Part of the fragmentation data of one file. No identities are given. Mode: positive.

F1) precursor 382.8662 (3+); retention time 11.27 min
142.9482 (94)
164.9301 (671)
244.8969 (62)
262.9071 (179)
266.8784 (428)
284.8890 (999)
346.8444 (41)
364.8551 (58)
382.8629 (36)

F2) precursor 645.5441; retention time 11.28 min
89.0597 (60)
133.0862 (40)
310.7055 (31)
310.7417 (37)
343.1295 (29)
418.0019 (31)
469.7982 (29)
645.5439 (999)

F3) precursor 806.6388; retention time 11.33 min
72.0311 (63)
75.0445 (77)
89.0106 (77)
116.0594 (72)
116.9677 (94)
180.0695 (75)
195.0364 (999)
251.0927 (74)
264.2687 (360)
466.8623 (84)
612.6050 (313)
806.6287 (119)

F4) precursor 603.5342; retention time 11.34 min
74.9785 (55)
109.1020 (56)
167.0616 (56)
308.7485 (59)
342.9226 (68)
349.8531 (58)
353.2457 (64)
406.8134 (114)
408.4535 (60)
603.5333 (999)

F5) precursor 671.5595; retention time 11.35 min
75.7867 (778)
117.4003 (873)
357.5621 (868)
411.8646 (932)
544.7870 (999)

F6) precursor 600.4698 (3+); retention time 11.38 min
133.0862 (242)
158.7461 (21)
168.3523 (22)
177.1127 (224)
183.9134 (24)
221.1374 (35)
284.8884 (50)
294.1213 (24)
347.0579 (27)
368.8288 (38)
386.8370 (312)
404.8481 (999)
415.2551 (504)
590.6273 (39)
600.4653 (61)
670.6279 (41)
1101.8247 (45)

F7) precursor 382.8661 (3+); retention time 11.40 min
142.9484 (90)
164.9301 (642)
244.8960 (59)
262.9070 (178)
266.8784 (418)
284.8890 (999)
346.8441 (37)
364.8552 (54)
382.8660 (35)

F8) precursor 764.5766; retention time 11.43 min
56.0182 (38)
102.1278 (999)
264.1830 (46)
535.4838 (49)
622.6757 (55)
632.5439 (50)
652.4176 (53)

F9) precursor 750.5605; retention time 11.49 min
88.1122 (999)
102.1278 (26)

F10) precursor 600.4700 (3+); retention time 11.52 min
133.0861 (185)
164.9295 (23)
177.1120 (131)
221.1383 (35)
230.8426 (27)
284.8882 (62)
386.8385 (337)
404.8478 (999)
404.9018 (32)
415.2535 (370)
549.4031 (28)
600.4727 (108)
724.4671 (35)
888.4261 (32)
1109.3918 (38)
1262.4417 (32)
1666.9496 (35)

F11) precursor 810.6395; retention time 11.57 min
79.8961 (75)
93.0700 (91)
123.1158 (77)
184.0732 (99)
197.9072 (90)
205.1940 (103)
271.2405 (123)
330.8994 (82)
350.3779 (98)
363.2885 (999)
448.3518 (566)
483.5344 (95)
787.4675 (84)

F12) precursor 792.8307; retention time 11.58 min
88.1123 (999)
91.9729 (48)
176.1097 (51)
206.9722 (63)
313.8090 (63)
334.2560 (72)
418.4299 (84)
438.9295 (65)
634.9629 (64)
705.7230 (137)
739.6859 (82)

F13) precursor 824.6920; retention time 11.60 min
82.0026 (40)
102.9520 (35)
184.0736 (999)
248.2714 (44)
396.1723 (44)
452.6550 (49)
524.2386 (47)
695.4591 (43)

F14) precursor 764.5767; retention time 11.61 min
54.9112 (36)
88.1120 (44)
102.1278 (999)
437.9446 (49)
508.9677 (46)
573.6466 (53)

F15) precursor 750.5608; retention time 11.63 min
88.1122 (999)

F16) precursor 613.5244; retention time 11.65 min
55.0184 (81)
89.0058 (240)
94.0137 (41)
115.0214 (105)
143.0163 (999)
314.0037 (54)
383.7164 (54)
479.9044 (53)

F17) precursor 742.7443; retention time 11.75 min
65.0644 (86)
91.0405 (93)
173.0301 (80)
201.7648 (100)
305.6758 (115)
510.7668 (130)
528.7786 (999)
546.7896 (816)
557.8057 (106)
678.1198 (103)

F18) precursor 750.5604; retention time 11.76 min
88.1122 (999)
531.0085 (21)

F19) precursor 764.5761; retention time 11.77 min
60.0810 (45)
90.9124 (44)
102.1279 (999)
112.1358 (42)
177.0532 (52)
286.3438 (58)
378.4107 (51)
381.3356 (54)
443.8411 (64)
541.7570 (68)
624.9757 (52)
679.2621 (53)

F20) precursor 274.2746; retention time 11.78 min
119.9379 (8)
274.2741 (999)

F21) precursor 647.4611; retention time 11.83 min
140.0820 (13)
140.1667 (9)
165.8823 (11)
347.1763 (15)
385.2317 (13)
441.2946 (88)
647.4599 (999)

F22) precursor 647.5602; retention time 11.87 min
80.0268 (32)
102.1287 (30)
347.1752 (54)
441.2917 (242)
542.8552 (36)
591.3934 (47)
647.5583 (999)

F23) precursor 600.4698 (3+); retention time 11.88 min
133.0862 (208)
164.9307 (21)
177.1120 (100)
284.8888 (32)
345.8517 (21)
368.8283 (42)
382.8683 (27)
386.8388 (284)
404.8477 (999)
415.2542 (396)
551.8336 (24)
600.4662 (46)
721.5277 (25)

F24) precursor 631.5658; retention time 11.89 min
65.5942 (49)
87.5672 (56)
91.3671 (70)
143.0168 (58)
162.6241 (51)
231.3923 (56)
241.3088 (59)
244.3338 (64)
309.9762 (62)
631.5621 (999)

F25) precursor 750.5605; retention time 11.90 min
88.1122 (999)

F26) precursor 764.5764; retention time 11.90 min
61.8947 (34)
69.9290 (43)
79.0400 (41)
102.1279 (999)
113.0038 (50)
158.8260 (48)
161.9751 (46)
194.9922 (48)
294.8890 (43)
467.2371 (49)
590.3754 (49)

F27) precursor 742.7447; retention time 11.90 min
59.0495 (67)
108.8453 (73)
125.9290 (76)
202.9344 (82)
262.1409 (85)
404.8443 (92)
426.8279 (96)
483.8141 (84)
510.7673 (558)
528.7798 (999)
546.7876 (586)

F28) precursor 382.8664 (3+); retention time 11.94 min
142.9482 (91)
164.9302 (687)
244.8965 (59)
262.9071 (184)
266.8785 (462)
284.8891 (999)
346.8438 (37)
364.8558 (48)
382.8653 (24)

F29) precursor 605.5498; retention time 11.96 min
85.0788 (23)
313.8315 (21)
509.2482 (23)
605.5486 (999)

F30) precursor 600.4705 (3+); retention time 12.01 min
133.0856 (168)
164.9300 (30)
177.1120 (140)
221.1385 (32)
266.8783 (38)
284.8884 (52)
382.8645 (36)
386.8377 (291)
404.8476 (999)
415.2539 (343)
502.8214 (40)
540.6626 (41)
559.7054 (29)
600.4709 (45)
759.9646 (27)
936.3425 (30)
1254.3688 (32)
1534.5343 (35)

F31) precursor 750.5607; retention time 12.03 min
87.9236 (21)
88.1122 (999)
200.7874 (20)

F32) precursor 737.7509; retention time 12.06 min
88.1122 (999)
240.9928 (25)
327.8846 (25)
348.7820 (32)

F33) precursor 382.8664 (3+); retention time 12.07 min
142.9481 (99)
164.9302 (669)
244.8957 (59)
262.9069 (170)
266.8783 (410)
284.8890 (999)
346.8448 (49)
364.8554 (52)
382.8658 (32)

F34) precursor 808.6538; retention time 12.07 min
84.8817 (75)
161.8928 (68)
195.0365 (999)
250.3092 (77)
264.2688 (285)
318.1613 (71)
389.1766 (70)
614.6229 (327)

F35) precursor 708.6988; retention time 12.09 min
59.0608 (999)
116.0828 (42)
117.9688 (35)
375.8867 (51)
414.1810 (52)
551.3255 (42)
607.3909 (94)
615.8575 (51)

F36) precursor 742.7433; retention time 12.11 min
64.0880 (95)
204.1627 (121)
405.3463 (133)
426.8327 (158)
491.5863 (130)
505.2203 (107)
510.7657 (707)
513.6877 (120)
528.7781 (999)
546.7916 (855)

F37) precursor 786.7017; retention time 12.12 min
58.0164 (27)
88.1122 (999)
90.9504 (42)
123.1170 (39)
177.8045 (33)
184.0734 (292)
363.3307 (36)

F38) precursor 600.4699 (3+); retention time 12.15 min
133.0856 (148)
164.9303 (33)
177.1122 (114)
284.8896 (107)
311.2959 (22)
382.8647 (30)
386.8358 (284)
404.8478 (999)
415.2540 (290)
502.8255 (28)
541.7275 (25)
600.4709 (86)
681.1409 (26)
738.6595 (27)

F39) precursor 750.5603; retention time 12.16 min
88.1122 (999)

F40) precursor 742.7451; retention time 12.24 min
59.0496 (134)
74.9909 (78)
334.2864 (91)
335.9868 (91)
338.1700 (96)
387.2367 (130)
438.3951 (115)
488.7863 (126)
510.7656 (483)
521.8248 (97)
528.7791 (999)
546.7902 (668)

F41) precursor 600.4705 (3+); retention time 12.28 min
133.0858 (170)
177.1118 (100)
279.1886 (23)
284.8887 (42)
303.0816 (21)
335.8346 (23)
371.2288 (30)
386.8387 (289)
393.9987 (24)
404.8482 (999)
415.2535 (284)
536.3790 (24)
600.4686 (47)
705.0914 (29)
1374.8870 (32)

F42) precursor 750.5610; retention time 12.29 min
88.1122 (999)
199.1813 (20)
314.0999 (21)
451.9091 (22)
536.2274 (23)
541.8903 (29)
608.2479 (23)
624.9132 (23)
666.5255 (25)

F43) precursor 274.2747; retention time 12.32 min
87.8687 (8)
106.0866 (8)
274.2742 (999)

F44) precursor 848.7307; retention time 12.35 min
94.8827 (45)
125.0550 (56)
180.1021 (492)
234.2291 (46)
273.1392 (48)
476.1373 (59)
478.3123 (48)
533.3247 (53)
612.2378 (57)
825.8481 (63)
848.7312 (999)

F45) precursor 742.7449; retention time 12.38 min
120.1346 (71)
414.3890 (70)
426.8304 (92)
510.7664 (425)
528.7781 (999)
546.7864 (621)

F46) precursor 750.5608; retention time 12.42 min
88.1122 (999)

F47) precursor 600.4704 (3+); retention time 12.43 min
133.0859 (173)
177.1123 (50)
259.3327 (23)
284.8886 (41)
386.8372 (306)
404.8479 (999)
415.2542 (334)
419.0601 (24)
493.6289 (23)
502.8263 (41)
600.4695 (47)
658.6093 (28)
658.7688 (24)
780.7238 (26)
1254.0594 (29)
1561.5811 (38)
1567.9449 (37)
1648.9054 (33)

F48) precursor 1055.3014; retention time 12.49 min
73.0470 (178)
126.1424 (136)
176.8772 (143)
208.2396 (147)
239.0960 (528)
299.0621 (573)
342.0438 (187)
355.0270 (181)
355.0704 (999)
356.0709 (596)
359.0295 (241)
441.4959 (193)
475.0736 (186)
541.7921 (169)
548.9291 (169)
734.1194 (178)
1033.5795 (176)

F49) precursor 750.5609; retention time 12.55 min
87.9241 (21)
88.1122 (999)

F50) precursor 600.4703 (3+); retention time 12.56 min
133.0856 (121)
164.9296 (23)
177.1121 (85)
221.1386 (21)
266.8772 (25)
284.8897 (48)
287.1521 (21)
356.4818 (21)
386.8374 (281)
392.8635 (22)
404.8476 (999)
415.2544 (331)
600.4662 (79)
733.3563 (27)
1005.1933 (28)
1567.6166 (35)

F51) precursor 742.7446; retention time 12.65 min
59.0494 (86)
69.0630 (73)
87.9309 (73)
125.0277 (78)
127.0272 (66)
174.0621 (74)
379.6707 (77)
390.8111 (103)
392.8281 (86)
400.9840 (114)
426.8302 (93)
447.2254 (83)
510.7664 (402)
528.7794 (999)
546.7898 (685)

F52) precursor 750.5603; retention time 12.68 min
88.1122 (999)
569.6695 (23)
608.3638 (22)

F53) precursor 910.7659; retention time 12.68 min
85.0967 (790)
189.8268 (931)
356.6654 (842)
537.7728 (969)
851.3093 (999)

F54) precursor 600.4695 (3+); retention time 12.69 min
133.0855 (155)
177.1118 (113)
284.2296 (21)
284.8890 (117)
330.3580 (23)
368.8261 (43)
386.8379 (345)
404.8477 (999)
413.5078 (24)
415.2550 (367)
502.8276 (26)
575.2990 (26)
600.4704 (38)
1097.9198 (29)
1152.7463 (31)

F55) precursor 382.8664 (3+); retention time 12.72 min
142.9482 (85)
164.9302 (615)
244.8958 (58)
262.9070 (176)
266.8784 (425)
284.8890 (999)
346.8446 (29)
364.8553 (48)
382.8659 (22)

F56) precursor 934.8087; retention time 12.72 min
64.8843 (222)
70.9921 (201)
88.1118 (230)
126.8539 (255)
187.9207 (220)
197.8334 (300)
419.4497 (297)
546.8403 (271)
601.5180 (417)
603.5314 (999)
694.5414 (263)
909.0043 (301)

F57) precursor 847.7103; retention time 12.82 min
110.1412 (81)
132.0944 (76)
172.0924 (89)
181.0968 (999)
520.6597 (95)
847.7057 (877)

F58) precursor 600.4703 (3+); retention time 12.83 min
133.0860 (194)
164.9301 (32)
177.1118 (115)
249.1013 (20)
284.8882 (97)
325.6927 (24)
382.8661 (33)
386.8369 (299)
404.8481 (999)
415.2549 (305)
600.4668 (93)
821.4581 (29)
911.9391 (28)
1064.3810 (29)

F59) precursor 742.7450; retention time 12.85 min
59.0495 (65)
189.1207 (60)
353.9273 (61)
360.0157 (63)
408.8215 (113)
426.8300 (70)
510.7666 (330)
528.7799 (999)
546.7875 (413)
591.0900 (84)
703.4285 (70)

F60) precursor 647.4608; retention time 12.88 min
182.2083 (16)
441.2940 (80)
647.4603 (999)

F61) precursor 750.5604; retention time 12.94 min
88.1122 (999)
181.9776 (21)

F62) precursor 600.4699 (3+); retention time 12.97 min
133.0859 (198)
164.9295 (43)
177.1119 (119)
265.1662 (31)
266.0577 (23)
266.8794 (25)
282.4823 (21)
284.8897 (130)
386.8376 (268)
404.8478 (999)
414.4041 (27)
415.2543 (412)
496.9973 (29)
515.8765 (27)
555.6365 (28)
600.4714 (115)
854.9304 (33)
1027.7094 (35)

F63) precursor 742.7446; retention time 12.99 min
51.9842 (70)
59.0494 (86)
205.0030 (79)
254.9674 (77)
380.2050 (87)
435.9019 (95)
510.7658 (506)
528.7759 (999)
546.7892 (626)
681.0276 (89)

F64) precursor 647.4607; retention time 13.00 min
53.1226 (15)
59.7733 (16)
91.3674 (101)
182.6802 (20)
194.2964 (20)
441.2943 (76)
647.4589 (999)

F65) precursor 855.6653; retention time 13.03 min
103.0563 (89)
111.1200 (91)
200.2394 (81)
232.8610 (76)
325.6575 (103)
599.4824 (97)
636.5731 (97)
855.6660 (999)

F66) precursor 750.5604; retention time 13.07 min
88.1122 (999)
101.0598 (24)
616.1382 (26)

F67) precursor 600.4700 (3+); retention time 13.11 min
133.0855 (131)
177.1118 (98)
266.8763 (22)
284.8889 (50)
386.8356 (229)
404.8478 (999)
415.2536 (304)
502.8227 (31)
600.4685 (92)
931.3085 (26)

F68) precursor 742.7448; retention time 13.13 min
68.0299 (50)
328.7583 (60)
426.8297 (70)
510.7629 (148)
528.7782 (999)
546.7867 (518)
695.2319 (77)

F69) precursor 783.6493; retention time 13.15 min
81.9046 (74)
89.0961 (75)
152.1838 (96)
358.3955 (83)
666.2350 (91)
716.8143 (96)
783.6451 (999)

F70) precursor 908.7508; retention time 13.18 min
81.8786 (664)
116.9378 (830)
197.0801 (950)
690.7040 (912)
798.0363 (999)

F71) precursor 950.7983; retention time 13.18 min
67.0379 (22)
88.1122 (999)
358.8735 (26)
577.8331 (31)

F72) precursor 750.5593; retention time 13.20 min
59.0494 (25)
88.1122 (999)
224.8932 (20)
384.8108 (23)
625.0711 (24)
732.7179 (23)

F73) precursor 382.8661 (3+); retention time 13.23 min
91.3669 (23)
142.9481 (79)
164.9302 (646)
244.8967 (79)
262.9069 (186)
266.8785 (435)
284.8890 (999)
346.8441 (45)
364.8557 (60)
382.8661 (27)

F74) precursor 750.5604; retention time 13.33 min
88.1122 (999)
210.1543 (24)
267.9127 (22)
402.7398 (21)
555.8964 (20)
734.9451 (21)

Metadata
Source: Homo sapiens
Mass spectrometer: Thermo Q Exactive Orbitrap
Method: positive polarity, reversed-phase C18
Material: LNCaP AI cells
Extract: butanol-methanol (1:1)
Strain: LNCaP AI
Sample: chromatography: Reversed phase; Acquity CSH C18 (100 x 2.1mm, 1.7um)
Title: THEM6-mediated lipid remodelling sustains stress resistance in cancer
